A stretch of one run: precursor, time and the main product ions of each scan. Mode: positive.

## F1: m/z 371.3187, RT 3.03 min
{"mass": [59.063,73.047,116.966,129.053,137.133,162.922,184.850,195.035,195.054,232.978,248.987,250.964,265.021,266.998,268.986,293.008,294.992,310.981,311.003,329.000,354.341,355.071], "ab": [48,11,52,12,6,9,18,57,7,26,5,11,8,81,40,9,21,21,24,24,92,100]}

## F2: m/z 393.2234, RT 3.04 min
{"mass": [91.055,119.085,128.958,149.023,195.040,207.111,217.017,231.925,298.138,298.149,302.189,332.959,376.193,376.257,393.224], "ab": [3,35,12,31,5,21,11,5,100,33,12,26,21,69,28]}

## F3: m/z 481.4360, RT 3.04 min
{"mass": [59.064,119.082,123.116,217.017,282.052,300.988,338.972,420.980,445.397,481.434], "ab": [24,3,1,4,4,2,3,6,5,100]}

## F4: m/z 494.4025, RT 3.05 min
{"mass": [87.044,283.264,365.160,459.380,476.336,477.295,477.381,494.400], "ab": [3,73,7,31,16,24,40,100]}

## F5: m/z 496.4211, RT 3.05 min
{"mass": [89.061,133.085,133.098,149.112,177.112,184.075,283.171,283.199,355.328,461.355,461.400,478.326,479.403,496.422], "ab": [5,7,4,4,4,23,43,13,21,2,31,23,20,100]}

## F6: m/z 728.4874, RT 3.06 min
{"mass": [184.073,184.097,195.030,668.384,728.479], "ab": [23,4,1,7,100]}

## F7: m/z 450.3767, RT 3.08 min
{"mass": [89.061,195.124,217.190,283.263,373.103,433.292,433.349,433.384,450.381], "ab": [2,1,2,100,1,2,21,1,20]}

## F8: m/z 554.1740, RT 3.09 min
{"mass": [73.049,207.033,209.011,223.063,225.042,265.025,266.999,268.974,281.051,285.008,297.080,299.061,341.017,355.069,369.907,371.100,415.032,429.090,445.117,519.138,537.147,554.174], "ab": [3,8,1,29,5,1,17,3,21,5,7,5,4,78,1,100,1,2,3,4,8,15]}

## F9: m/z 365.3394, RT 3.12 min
{"mass": [81.072,95.086,116.969,127.070,172.926,244.913,304.972,305.245,312.164,330.241,365.344], "ab": [3,4,16,12,10,52,29,38,13,7,100]}

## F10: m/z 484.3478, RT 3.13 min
{"mass": [59.062,83.083,109.099,204.047,246.233,355.202,369.351,411.267,424.286,467.283,467.338,467.367], "ab": [1,2,4,3,3,10,20,47,7,100,4,8]}

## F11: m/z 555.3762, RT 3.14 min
{"mass": [59.064,207.034,208.035,223.066,224.065,266.998,268.000,281.051,282.053,286.016,299.062,341.026,355.068,356.070,371.100,372.101,374.931,374.945,392.951,430.088,538.148,555.376], "ab": [9,8,5,28,13,11,10,15,18,3,5,4,31,68,36,100,5,3,5,4,11,13]}

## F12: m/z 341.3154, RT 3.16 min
{"mass": [59.063,60.069,98.977,152.065,168.056,182.072,201.043,214.985,215.025,229.057,243.116,259.064,265.056,281.081,306.285,323.225,323.242,323.295,324.295,324.308,341.313], "ab": [100,1,2,9,1,1,5,5,4,4,4,6,8,1,6,13,9,8,3,5,40]}

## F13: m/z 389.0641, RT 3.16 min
{"mass": [116.968,134.979,152.988,195.036,310.994,329.008,371.055,389.062], "ab": [25,5,3,100,2,2,23,7]}

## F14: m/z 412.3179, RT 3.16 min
{"mass": [57.071,71.088,85.098,89.067,107.072,109.098,121.101,149.030,217.019,217.046,218.023,232.996,250.998,275.257,293.014,311.028,352.037,377.298,377.357,395.290,395.361,412.315], "ab": [6,2,5,14,24,2,4,11,65,5,63,17,14,100,28,22,14,4,11,76,16,76]}

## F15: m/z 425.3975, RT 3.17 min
{"mass": [57.068,59.066,69.072,89.065,123.123,133.088,142.125,153.126,261.018,279.004,304.950,321.035,324.231,364.981,365.330,367.288,407.355], "ab": [8,17,14,24,46,13,7,14,9,79,39,10,100,42,32,43,11]}

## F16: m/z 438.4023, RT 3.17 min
{"mass": [59.062,59.065,89.060,133.084,149.026,195.035,195.121,239.148,239.176,256.952,275.972,337.247,361.158,397.255,403.316,403.358,421.261,421.355,421.374], "ab": [2,6,13,17,7,22,4,100,1,3,5,5,5,6,8,10,2,33,22]}

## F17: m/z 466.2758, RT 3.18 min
{"mass": [133.089,147.117,184.078,187.022,195.120,196.035,204.039,204.048,219.170,239.157,294.315,340.152,343.009,406.218,406.240,424.238,431.075,431.393,449.359,449.383,449.405,466.275], "ab": [3,2,2,5,5,1,3,13,3,6,15,7,5,16,22,9,4,11,4,4,10,100]}

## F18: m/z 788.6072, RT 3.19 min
{"mass": [133.090,184.074,444.274,594.383,603.533,611.464,629.474,647.463,668.520,668.551,727.468,728.412,728.445,728.524,728.571,730.473,734.473,746.446,770.491,770.532,771.570,788.602], "ab": [4,8,5,6,12,6,12,6,14,4,4,4,3,7,4,6,5,3,14,12,7,100]}

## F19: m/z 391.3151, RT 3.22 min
{"mass": [59.063,113.134,116.968,118.071,121.035,121.100,149.023,167.031,167.038,177.087,195.034,196.039,197.039,279.155,330.966,331.217,331.251,350.306,356.290,373.318,374.275,391.313], "ab": [3,2,6,3,5,3,100,8,2,2,16,3,11,11,5,6,13,48,13,3,4,88]}

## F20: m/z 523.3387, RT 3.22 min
{"mass": [118.918,136.930,178.987,195.043,217.017,239.000,279.128,323.223,329.245,341.229,383.250,385.292,405.230,407.183,421.198,421.212,421.230,439.209,463.248,463.352,506.304,523.333], "ab": [4,12,5,7,44,100,14,28,26,20,9,2,19,2,68,13,2,12,98,15,11,35]}

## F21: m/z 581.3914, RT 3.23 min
{"mass": [59.063,309.208,328.289,387.169,387.323,421.186,421.207,440.339,463.224,463.259,479.169,491.332,521.201,521.246,523.246,523.261,523.288,523.338,540.252,545.247,563.453,581.394], "ab": [10,3,9,3,3,3,7,7,12,9,5,4,13,11,7,4,4,6,2,19,8,100]}

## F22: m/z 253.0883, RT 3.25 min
{"mass": [59.063,88.938,92.932,114.952,116.968,134.979,152.989,195.036,253.089], "ab": [40,3,1,3,70,6,2,100,13]}

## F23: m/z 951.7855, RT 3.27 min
{"mass": [309.213,323.227,327.221,383.245,607.494,625.523,665.366,666.497,667.517,685.530,891.761,951.794], "ab": [3,4,2,2,11,2,2,1,100,4,9,23]}

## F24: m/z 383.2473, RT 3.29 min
{"mass": [239.138,239.176,323.226,324.231,341.236,359.246,383.251], "ab": [1,1,100,3,40,3,20]}

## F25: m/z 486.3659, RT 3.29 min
{"mass": [308.253,324.252,325.243,343.242,384.294,385.235,402.293,426.338,427.300,451.367,469.392,486.368], "ab": [6,2,11,2,8,12,4,4,50,2,5,100]}

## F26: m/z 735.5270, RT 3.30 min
{"mass": [184.074,195.033,367.282,541.323,541.370,675.253,675.529,735.529], "ab": [15,10,5,3,6,6,14,100]}

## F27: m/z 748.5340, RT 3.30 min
{"mass": [73.071,89.058,133.086,177.114,184.081,397.252,463.957,464.232,557.404,557.442,633.570,688.489,688.526,690.425,698.445,712.591,739.516,740.012,748.533], "ab": [1,2,3,5,2,3,3,4,4,3,5,9,1,5,7,2,1,6,100]}

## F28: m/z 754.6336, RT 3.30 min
{"mass": [59.066,184.074,277.176,409.307,470.403,560.410,613.441,634.485,674.546,736.435,754.628], "ab": [27,58,5,22,6,13,57,7,14,15,100]}

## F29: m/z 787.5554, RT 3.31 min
{"mass": [309.212,316.201,327.207,383.243,401.258,443.232,443.273,461.265,503.216,607.503,628.451,646.464,653.518,667.507,667.528,727.382,727.422,727.462,727.534,729.437,769.490], "ab": [4,6,2,19,5,5,100,8,21,14,21,18,15,94,53,13,10,6,56,3,7]}

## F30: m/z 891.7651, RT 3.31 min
{"mass": [184.076,323.228,341.217,341.242,546.241,607.493,745.463,831.501,833.496,874.332,874.361], "ab": [4,33,5,19,14,100,8,4,13,9,9]}

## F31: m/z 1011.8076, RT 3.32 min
{"mass": [309.209,309.222,607.489,653.477,667.520,667.556,726.441,727.447,727.519,817.594,951.670,951.726,951.781,1011.808], "ab": [2,2,7,2,100,5,6,4,11,8,17,11,38,65]}

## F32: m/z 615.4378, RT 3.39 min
{"mass": [59.063,177.115,195.034,217.020,253.080,284.263,333.275,358.087,421.237,421.326,485.212,495.094,527.257,550.338,553.328,615.435], "ab": [22,2,12,8,1,2,5,3,13,3,4,6,3,3,6,100]}

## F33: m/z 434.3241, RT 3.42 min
{"mass": [189.110,203.137,204.124,216.133,217.128,217.139,231.147,232.148,233.153,273.225,289.216,361.242,376.210,376.233,378.210,378.232,399.329,404.236,417.255,417.268,417.301,434.328], "ab": [12,7,7,11,6,20,5,17,53,9,100,38,27,9,7,10,9,5,8,6,28,26]}

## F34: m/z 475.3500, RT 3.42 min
{"mass": [59.063,281.212,295.196,299.227,363.165,363.180,393.292,393.320,415.275,441.995,469.334,475.345], "ab": [12,5,10,7,4,11,21,12,100,4,13,17]}

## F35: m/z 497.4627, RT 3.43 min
{"mass": [59.064,59.075,89.064,133.087,177.105,184.069,197.080,223.065,283.183,284.185,339.292,355.259,377.035,437.252,448.121,480.385,480.410,497.469], "ab": [26,13,7,7,3,12,14,12,10,15,11,7,11,100,16,17,11,28]}

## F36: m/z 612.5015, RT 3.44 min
{"mass": [59.064,133.086,177.113,195.036,269.174,297.078,355.070,356.075,357.060,417.067,457.015,491.302,499.097,508.257,517.100,552.261,559.461,577.367,577.515,595.422,595.474,612.497], "ab": [8,7,9,8,5,5,11,4,10,6,8,6,6,6,5,12,7,26,10,11,27,100]}

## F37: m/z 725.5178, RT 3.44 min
{"mass": [57.074,59.061,177.113,184.072,195.039,337.022,389.064,531.292,531.440,531.457,577.201,621.036,621.177,665.121,665.563,667.507,717.003], "ab": [9,13,10,56,11,28,60,21,100,94,18,29,29,20,10,20,31]}

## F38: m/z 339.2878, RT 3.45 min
{"mass": [57.073,59.069,98.977,109.100,111.118,114.962,114.969,134.957,158.997,159.017,177.010,177.053,219.021,219.053,236.979,237.057,256.971,274.978,295.147,321.285,322.215,339.288], "ab": [1,1,15,2,1,1,1,2,17,2,5,3,15,5,2,2,14,6,2,3,2,100]}

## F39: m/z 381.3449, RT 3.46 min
{"mass": [55.054,59.064,95.088,109.104,123.119,150.024,154.933,172.942,188.891,200.968,216.934,240.987,260.959,260.981,278.994,294.996,298.953,304.196,320.995,323.222,363.330,364.305], "ab": [10,100,6,8,9,8,4,16,7,14,5,19,8,8,25,8,11,11,43,6,31,3]}

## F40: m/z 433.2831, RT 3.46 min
{"mass": [195.041,203.122,214.122,216.140,231.143,239.009,239.088,333.153,348.183,375.214,418.259,433.282], "ab": [4,6,2,10,11,10,7,8,4,19,5,100]}

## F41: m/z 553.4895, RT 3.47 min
{"mass": [59.063,81.070,125.001,137.139,152.121,184.075,185.076,195.037,389.228,411.339,412.339,412.362,431.259,433.230,449.246,451.236,471.240,491.172,535.407,536.435,536.458,553.494], "ab": [24,2,2,3,3,9,6,3,4,11,11,3,6,4,4,3,3,4,6,10,8,100]}

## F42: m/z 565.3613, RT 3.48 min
{"mass": [59.063,116.968,134.978,195.036,268.951,294.997,310.997,329.007,353.043,371.054,565.366], "ab": [2,6,1,43,4,1,5,15,1,100,7]}

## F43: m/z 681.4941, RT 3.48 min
{"mass": [89.062,133.085,211.096,221.138,298.073,324.906,445.037,577.264,621.227,621.281,672.978,681.494], "ab": [2,3,2,2,2,1,3,3,8,2,14,100]}

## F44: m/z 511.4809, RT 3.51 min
{"mass": [59.063,59.076,129.054,138.135,142.026,184.072,187.192,271.163,370.340,390.975,390.991,408.970,434.337,451.053,476.394,476.426,494.424,511.479], "ab": [31,5,1,5,4,9,4,5,24,29,4,21,2,8,8,12,10,100]}

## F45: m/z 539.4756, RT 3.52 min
{"mass": [59.063,195.043,217.016,224.068,393.273,418.984,476.448,503.449,522.128,522.474,539.476], "ab": [23,6,16,3,2,20,2,2,10,18,100]}

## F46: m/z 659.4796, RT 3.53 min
{"mass": [59.065,89.061,117.090,124.084,133.084,177.113,221.145,265.166,309.183,433.024,465.347,519.149,564.395,642.441,650.971,657.374,657.454,659.481], "ab": [2,3,1,1,3,3,3,1,2,1,2,2,3,3,14,1,1,100]}

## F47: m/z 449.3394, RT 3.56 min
{"mass": [59.063,184.073,195.035,212.973,240.972,255.011,284.267,408.978], "ab": [100,9,18,16,3,14,22,17]}

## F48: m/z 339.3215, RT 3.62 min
{"mass": [83.087,98.976,105.005,114.963,158.997,159.043,174.940,177.000,177.011,214.952,218.950,219.025,219.053,219.062,256.971,278.918,278.954,279.078,321.314,322.237,322.350,339.322], "ab": [5,43,7,5,100,10,10,7,7,8,8,56,17,8,31,4,26,17,18,18,12,19]}

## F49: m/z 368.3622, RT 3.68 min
{"mass": [59.062,101.059,130.092,137.130,149.024,149.133,199.977,265.972,307.975,309.279,310.306,333.246,333.321,351.215,351.234,351.288,351.328,368.361], "ab": [100,3,1,1,6,2,1,2,1,1,2,3,1,1,1,5,5,37]}

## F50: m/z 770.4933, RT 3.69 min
{"mass": [184.072,313.287,593.431,611.437,611.462,629.463,629.487,637.496,646.170,647.493,650.350,734.478,752.437,752.468,752.497,752.517,770.497], "ab": [8,1,1,2,7,2,5,3,1,1,2,7,4,1,8,2,100]}

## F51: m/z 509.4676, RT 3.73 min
{"mass": [59.063,180.978,195.036,196.046,283.024,315.341,347.310,351.324,451.203,474.265,491.298,491.379,491.450], "ab": [100,49,72,15,28,39,51,93,23,24,24,24,12]}

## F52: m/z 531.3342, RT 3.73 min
{"mass": [59.062,143.120,193.142,195.034,217.016,237.080,279.095,351.269,369.267,390.966,390.980,411.266,426.998,450.993], "ab": [22,11,13,100,21,29,78,47,9,9,18,9,29,20]}

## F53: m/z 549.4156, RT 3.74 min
{"mass": [116.969,128.957,133.086,177.112,195.037,195.055,221.134,237.082,243.156,384.961,386.946,406.255,414.763,427.307,429.322,489.301,507.256,532.428,532.464,540.907,540.940,549.412], "ab": [4,4,13,8,10,5,4,10,3,2,4,6,3,3,7,8,3,2,2,40,3,100]}

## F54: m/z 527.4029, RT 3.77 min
{"mass": [59.063,73.034,89.061,133.086,177.114,195.031,206.099,221.138,327.202,327.966,328.204,328.226,378.987,384.233,421.833,467.238,492.442,503.313,510.337,510.395,518.888,527.402], "ab": [14,6,17,25,17,5,5,9,7,6,11,5,7,15,7,7,6,11,6,9,82,100]}

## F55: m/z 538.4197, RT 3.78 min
{"mass": [86.099,104.108,119.050,131.086,147.115,177.158,184.073,184.080,193.087,195.036,211.151,227.190,281.050,311.240,385.269,462.292,503.312,503.439,505.108,521.329,521.463,538.420], "ab": [2,7,7,1,2,1,2,1,18,2,1,2,1,7,4,1,31,2,1,4,2,100]}

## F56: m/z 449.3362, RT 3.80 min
{"mass": [59.064,116.967,195.035,196.904], "ab": [100,20,78,13]}

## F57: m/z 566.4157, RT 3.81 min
{"mass": [59.068,86.098,104.107,116.973,184.071,195.037,196.039,239.150,258.116,311.295,329.002,330.006,369.345,371.052,372.059,506.276,531.409,531.475,548.400,548.422,549.433,566.415], "ab": [2,2,3,1,19,15,4,2,2,57,7,8,2,17,38,5,2,2,4,3,14,100]}

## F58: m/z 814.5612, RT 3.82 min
{"mass": [125.003,184.074,341.305,637.484,655.484,673.508,714.448,736.476,778.486,778.531,796.502,796.544,814.552], "ab": [1,11,1,1,2,1,1,1,1,2,1,14,100]}

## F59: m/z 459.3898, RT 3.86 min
{"mass": [59.064,59.071,115.079,256.959,338.968,399.294,424.403,442.350], "ab": [46,46,13,19,100,72,99,51]}

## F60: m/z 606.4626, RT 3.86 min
{"mass": [59.054,119.050,173.150,173.157,217.012,291.217,412.038,412.080,544.168,562.249,589.341], "ab": [16,46,62,49,16,18,64,21,49,100,26]}

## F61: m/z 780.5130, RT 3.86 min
{"mass": [184.071,762.458,762.485,780.509], "ab": [11,3,3,100]}

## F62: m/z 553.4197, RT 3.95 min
{"mass": [59.063,82.958,195.036,217.026,459.404,472.975,536.412,536.441,553.423], "ab": [21,6,17,16,13,3,23,23,100]}

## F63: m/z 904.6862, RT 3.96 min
{"mass": [635.378,650.195,651.223,768.310,769.268,769.293,808.300,817.434,886.368,887.375,887.454,887.651,904.691], "ab": [5,1,3,1,1,9,2,2,2,100,1,4,67]}

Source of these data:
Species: Mus musculus
Material: Kidney
Health: diabetic
Genotype: db/db diabetic
Method: positive ion mode
Project: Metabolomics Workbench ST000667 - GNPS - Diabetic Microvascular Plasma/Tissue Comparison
